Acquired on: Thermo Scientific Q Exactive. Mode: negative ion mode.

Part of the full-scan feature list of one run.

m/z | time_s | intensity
453.323 | 141 | 6.6e5
351.255 | 141 | 6.2e5
411.203 | 141 | 6.2e5
287.222 | 141 | 6.1e5
275.202 | 141 | 5.6e5
329.170 | 141 | 5.6e5
307.119 | 141 | 5.5e5
429.249 | 141 | 5.0e5
427.161 | 141 | 4.5e5
539.395 | 141 | 4.0e5
289.092 | 141 | 4.0e5
465.322 | 141 | 4.0e5
279.385 | 142 | 1.5e6
337.239 | 142 | 1.4e6
341.306 | 142 | 1.1e6
281.402 | 142 | 1.0e6
341.170 | 142 | 9.4e5
303.405 | 142 | 8.0e5
328.163 | 142 | 7.9e5
259.155 | 142 | 7.8e5
281.067 | 142 | 7.8e5
293.139 | 142 | 6.4e5
166.051 | 142 | 5.4e5
365.234 | 142 | 5.0e5
151.040 | 142 | 4.4e5
351.182 | 142 | 4.3e5
409.260 | 142 | 4.2e5
225.186 | 142 | 4.1e5
144.045 | 142 | 3.7e5
381.265 | 142 | 1.3e6
116.072 | 142 | 3.7e5
187.061 | 142 | 3.5e5
371.281 | 142 | 1.7e6
427.306 | 142 | 9.4e5
223.171 | 142 | 8.6e5
441.359 | 142 | 8.1e5
299.222 | 142 | 6.2e5
211.098 | 142 | 5.7e5
183.066 | 142 | 5.4e5
345.244 | 142 | 5.1e5
134.895 | 142 | 4.6e5
320.231 | 142 | 3.6e5
265.108 | 142 | 3.6e5
255.093 | 142 | 3.5e5
195.139 | 142 | 9.5e5
283.450 | 142 | 7.2e5
258.154 | 142 | 6.9e5
483.369 | 142 | 6.8e5
273.207 | 142 | 5.9e5
295.082 | 142 | 3.7e5
341.671 | 143 | 4.6e5
439.306 | 143 | 1.0e6
423.276 | 143 | 6.3e5
359.223 | 143 | 4.7e5
324.227 | 143 | 3.7e5
370.268 | 143 | 3.7e5
211.061 | 143 | 1.6e6
283.413 | 143 | 1.5e6
326.242 | 143 | 1.3e6
313.275 | 143 | 1.1e6
193.123 | 143 | 4.8e5
296.232 | 143 | 3.5e5
426.294 | 143 | 3.2e5
302.169 | 143 | 2.7e5
255.099 | 144 | 1.3e6
253.123 | 144 | 1.1e6
283.107 | 144 | 1.1e6
245.140 | 144 | 8.3e5
317.212 | 144 | 6.3e5
155.035 | 144 | 4.2e5
382.268 | 144 | 3.6e5
457.281 | 144 | 3.6e5
319.228 | 144 | 1.7e6
255.107 | 144 | 1.2e6
221.082 | 144 | 7.7e5
425.364 | 144 | 7.4e5
327.155 | 144 | 5.9e5
279.088 | 144 | 4.6e5
240.106 | 144 | 4.3e5
315.195 | 144 | 3.5e5
314.169 | 144 | 2.8e5
309.207 | 145 | 5.4e5
188.952 | 145 | 3.0e5
409.223 | 145 | 2.3e5
411.348 | 145 | 1.5e6
179.012 | 145 | 6.2e5
293.212 | 145 | 5.5e5
356.289 | 145 | 3.9e5
151.076 | 145 | 3.7e5
127.077 | 145 | 3.5e5
439.234 | 145 | 3.0e5
295.192 | 145 | 1.1e6
197.155 | 145 | 5.0e5
352.125 | 145 | 3.8e5
122.033 | 145 | 3.2e5
149.010 | 146 | 9.1e5
244.101 | 146 | 8.5e5
225.062 | 146 | 6.5e5
258.143 | 146 | 5.3e5
230.122 | 146 | 3.0e5
259.082 | 146 | 1.7e6
233.155 | 146 | 1.5e6
295.228 | 146 | 1.5e6
166.040 | 146 | 8.4e5
167.038 | 146 | 5.8e5
511.400 | 146 | 3.0e5
284.122 | 146 | 2.9e5
461.250 | 147 | 1.6e6
257.176 | 147 | 1.5e6
265.181 | 147 | 5.7e5
267.196 | 147 | 5.4e5
923.505 | 147 | 5.3e5
87.045 | 147 | 4.0e5
213.113 | 147 | 3.5e5
316.149 | 147 | 3.0e5
312.227 | 148 | 9.5e5
285.244 | 148 | 7.3e5
343.170 | 148 | 6.4e5
213.041 | 148 | 4.3e5
138.020 | 148 | 1.7e6
399.312 | 148 | 1.4e6
231.124 | 148 | 1.2e6
91.022 | 148 | 9.2e5
443.248 | 148 | 6.7e5
456.341 | 148 | 6.7e5
155.108 | 148 | 6.2e5
140.919 | 148 | 5.2e5
120.038 | 148 | 3.0e5
263.165 | 148 | 2.9e5
208.062 | 148 | 5.6e5
339.218 | 149 | 1.4e6
315.075 | 149 | 1.4e6
613.506 | 149 | 7.7e5
298.211 | 149 | 7.6e5
494.258 | 149 | 3.7e5
455.338 | 149 | 1.5e6
253.181 | 149 | 1.5e6
209.155 | 149 | 1.3e6
483.333 | 149 | 7.5e5
328.222 | 149 | 4.8e5
373.046 | 149 | 4.4e5
361.238 | 149 | 4.0e5
395.172 | 149 | 3.5e5
397.260 | 149 | 1.3e6
367.212 | 149 | 1.0e6
479.374 | 149 | 9.3e5
323.187 | 149 | 7.2e5
497.385 | 149 | 6.6e5
529.446 | 149 | 6.2e5
112.986 | 149 | 4.6e5
343.150 | 149 | 4.6e5
399.275 | 150 | 1.6e6
383.317 | 150 | 1.4e6
221.155 | 150 | 9.1e5
353.233 | 150 | 8.8e5
417.001 | 150 | 7.8e5
297.048 | 150 | 7.4e5
467.243 | 150 | 4.8e5
469.317 | 150 | 1.0e6
471.297 | 150 | 1.0e6
439.270 | 150 | 8.8e5
381.229 | 150 | 7.7e5
389.003 | 150 | 7.4e5
315.218 | 150 | 7.0e5
539.395 | 150 | 7.0e5
371.066 | 150 | 6.0e5
142.917 | 150 | 6.0e5
481.317 | 150 | 5.7e5
239.166 | 150 | 5.5e5
483.260 | 150 | 5.2e5
637.542 | 150 | 5.0e5
270.618 | 150 | 4.6e5
499.364 | 150 | 4.5e5
139.077 | 150 | 4.4e5
309.134 | 150 | 3.9e5
335.223 | 150 | 6.7e5
541.338 | 150 | 4.8e5
511.328 | 150 | 4.6e5
527.359 | 150 | 5.2e5
384.248 | 150 | 4.9e5
389.583 | 151 | 1.7e6
353.198 | 151 | 9.1e5
469.281 | 151 | 8.5e5
457.317 | 151 | 8.1e5
513.343 | 151 | 7.6e5
541.374 | 151 | 5.6e5
246.992 | 151 | 1.6e6
375.250 | 151 | 1.2e6
483.296 | 151 | 9.5e5
585.474 | 151 | 9.3e5
333.092 | 151 | 8.2e5
224.028 | 151 | 7.3e5
443.302 | 151 | 6.9e5
453.249 | 151 | 6.6e5
365.118 | 151 | 5.8e5
510.253 | 151 | 5.3e5
385.260 | 151 | 1.4e6
585.510 | 151 | 1.4e6
499.327 | 151 | 1.2e6
299.077 | 151 | 1.2e6
519.282 | 151 | 1.1e6
189.004 | 151 | 1.0e6
441.323 | 151 | 9.5e5
485.312 | 151 | 9.4e5
471.333 | 151 | 9.1e5
511.254 | 151 | 7.2e5
383.136 | 151 | 5.6e5
525.343 | 151 | 5.1e5
511.291 | 151 | 5.0e5
226.916 | 151 | 4.9e5
99.007 | 151 | 4.5e5
445.245 | 152 | 1.7e6
427.271 | 152 | 1.7e6
441.287 | 152 | 1.5e6
415.307 | 152 | 1.5e6
357.302 | 152 | 1.4e6
369.228 | 152 | 1.1e6
487.401 | 152 | 1.1e6
119.017 | 152 | 8.8e5
411.275 | 152 | 8.6e5
453.213 | 152 | 6.4e5
112.972 | 152 | 5.9e5
515.432 | 152 | 4.9e5
496.274 | 152 | 1.7e6
228.169 | 152 | 1.6e6
415.270 | 152 | 1.2e6
455.302 | 152 | 1.1e6
417.647 | 152 | 1.0e6
301.093 | 152 | 9.8e5
370.305 | 152 | 8.0e5
136.991 | 152 | 7.0e5
535.276 | 152 | 6.7e5
527.323 | 152 | 6.2e5
497.239 | 152 | 6.2e5
543.317 | 152 | 6.1e5
461.291 | 152 | 5.6e5
513.233 | 152 | 5.6e5
485.349 | 152 | 4.8e5
425.254 | 152 | 7.2e5
387.275 | 152 | 7.0e5
395.208 | 152 | 6.8e5
485.203 | 152 | 6.5e5
386.227 | 152 | 5.7e5
217.108 | 152 | 5.6e5
455.230 | 153 | 1.2e6
667.533 | 153 | 1.2e6
557.443 | 153 | 1.0e6
503.286 | 153 | 8.9e5
265.148 | 153 | 8.4e5
497.312 | 153 | 8.2e5
159.103 | 153 | 8.0e5
527.286 | 153 | 7.7e5
158.127 | 153 | 7.4e5
441.176 | 153 | 7.4e5
559.312 | 153 | 6.7e5
573.329 | 153 | 5.1e5
669.164 | 153 | 1.1e6
501.308 | 153 | 1.0e6
509.289 | 153 | 1.0e6
401.292 | 153 | 9.9e5
353.125 | 153 | 8.1e5
117.019 | 153 | 7.2e5
541.338 | 153 | 6.3e5
223.134 | 153 | 5.9e5
230.013 | 153 | 5.0e5
311.114 | 153 | 1.3e6
517.266 | 153 | 1.2e6
614.545 | 153 | 1.2e6
249.027 | 153 | 1.1e6
243.197 | 153 | 1.0e6
425.219 | 153 | 9.5e5
547.276 | 153 | 9.5e5
695.565 | 153 | 9.2e5
487.219 | 153 | 9.0e5
517.302 | 153 | 8.7e5
289.093 | 153 | 8.3e5
455.193 | 153 | 7.6e5
337.129 | 153 | 7.5e5
609.510 | 153 | 6.5e5
633.511 | 153 | 5.6e5
413.255 | 153 | 1.5e6
429.249 | 153 | 1.5e6
404.311 | 153 | 1.3e6
498.290 | 153 | 1.2e6
367.177 | 153 | 1.0e6
405.178 | 153 | 8.0e5
418.601 | 153 | 7.3e5
483.224 | 153 | 7.1e5
543.282 | 153 | 6.8e5
267.160 | 153 | 6.6e5
555.318 | 153 | 6.4e5
314.206 | 153 | 6.2e5
383.208 | 154 | 1.7e6
443.265 | 154 | 1.5e6
441.250 | 154 | 1.4e6
499.292 | 154 | 1.3e6
501.270 | 154 | 1.3e6
368.247 | 154 | 1.2e6
455.266 | 154 | 1.1e6
497.277 | 154 | 1.1e6
445.281 | 154 | 9.8e5
469.209 | 154 | 9.1e5
515.250 | 154 | 8.9e5
513.307 | 154 | 7.7e5
532.367 | 154 | 7.5e5
499.219 | 154 | 6.7e5
381.156 | 154 | 6.5e5
279.124 | 154 | 1.5e6
325.129 | 154 | 1.4e6
245.067 | 154 | 1.3e6
367.140 | 154 | 1.1e6
411.239 | 154 | 1.1e6
469.245 | 154 | 1.0e6
429.195 | 154 | 9.8e5
337.166 | 154 | 9.6e5
459.187 | 154 | 6.9e5
325.239 | 154 | 6.6e5
277.108 | 154 | 6.5e5
339.109 | 154 | 6.2e5
262.620 | 154 | 1.6e6
179.038 | 154 | 8.4e5
411.165 | 154 | 8.0e5
215.129 | 154 | 7.5e5
395.171 | 154 | 6.4e5
372.276 | 154 | 5.5e5
475.255 | 155 | 1.7e6
429.286 | 155 | 1.4e6
457.209 | 155 | 1.2e6
571.458 | 155 | 9.9e5
431.265 | 155 | 7.3e5
297.048 | 155 | 7.0e5
571.313 | 155 | 6.0e5
199.170 | 155 | 5.8e5
447.187 | 155 | 5.1e5
417.044 | 155 | 1.6e6
339.181 | 155 | 1.6e6
390.043 | 155 | 1.5e6
341.125 | 155 | 1.5e6
471.260 | 155 | 1.4e6
358.196 | 155 | 1.4e6
471.223 | 155 | 1.3e6
413.197 | 155 | 1.1e6
309.135 | 155 | 1.1e6
477.235 | 155 | 1.0e6
363.265 | 155 | 8.7e5
501.235 | 155 | 8.2e5
225.150 | 155 | 7.9e5
439.197 | 155 | 7.5e5
430.217 | 155 | 6.8e5
323.114 | 155 | 6.1e5
344.252 | 155 | 5.8e5
529.302 | 155 | 7.5e5
264.130 | 155 | 6.8e5
531.244 | 155 | 5.4e5
513.233 | 156 | 5.9e5
376.170 | 156 | 1.7e6
397.223 | 156 | 1.4e6
323.151 | 156 | 1.1e6
485.276 | 156 | 1.1e6
461.204 | 156 | 9.1e5
415.162 | 156 | 8.8e5
499.255 | 156 | 7.9e5
425.182 | 156 | 7.7e5
545.261 | 156 | 7.4e5
487.291 | 156 | 6.9e5
355.213 | 156 | 1.7e6
281.140 | 156 | 1.5e6
385.151 | 156 | 1.5e6
487.255 | 156 | 1.3e6
485.239 | 156 | 1.3e6
353.161 | 156 | 1.3e6
441.213 | 156 | 1.2e6
311.187 | 156 | 1.1e6
363.203 | 156 | 9.5e5
416.238 | 156 | 9.0e5
265.108 | 156 | 6.5e5
455.302 | 156 | 6.1e5
417.177 | 157 | 1.5e6
489.235 | 157 | 1.3e6
429.177 | 157 | 1.1e6
357.207 | 157 | 9.9e5
351.145 | 157 | 7.1e5
443.301 | 157 | 6.9e5
404.201 | 157 | 6.4e5
397.151 | 157 | 6.0e5
193.087 | 157 | 5.8e5
419.266 | 157 | 5.5e5
345.228 | 157 | 1.6e6
359.136 | 157 | 1.4e6
229.072 | 157 | 1.4e6
373.224 | 157 | 1.2e6
531.281 | 157 | 9.3e5
346.160 | 157 | 6.4e5
533.297 | 157 | 6.3e5
303.109 | 157 | 1.6e6
325.166 | 157 | 1.5e6
383.172 | 157 | 1.5e6
399.166 | 157 | 1.4e6
403.270 | 157 | 1.4e6
427.233 | 157 | 1.4e6
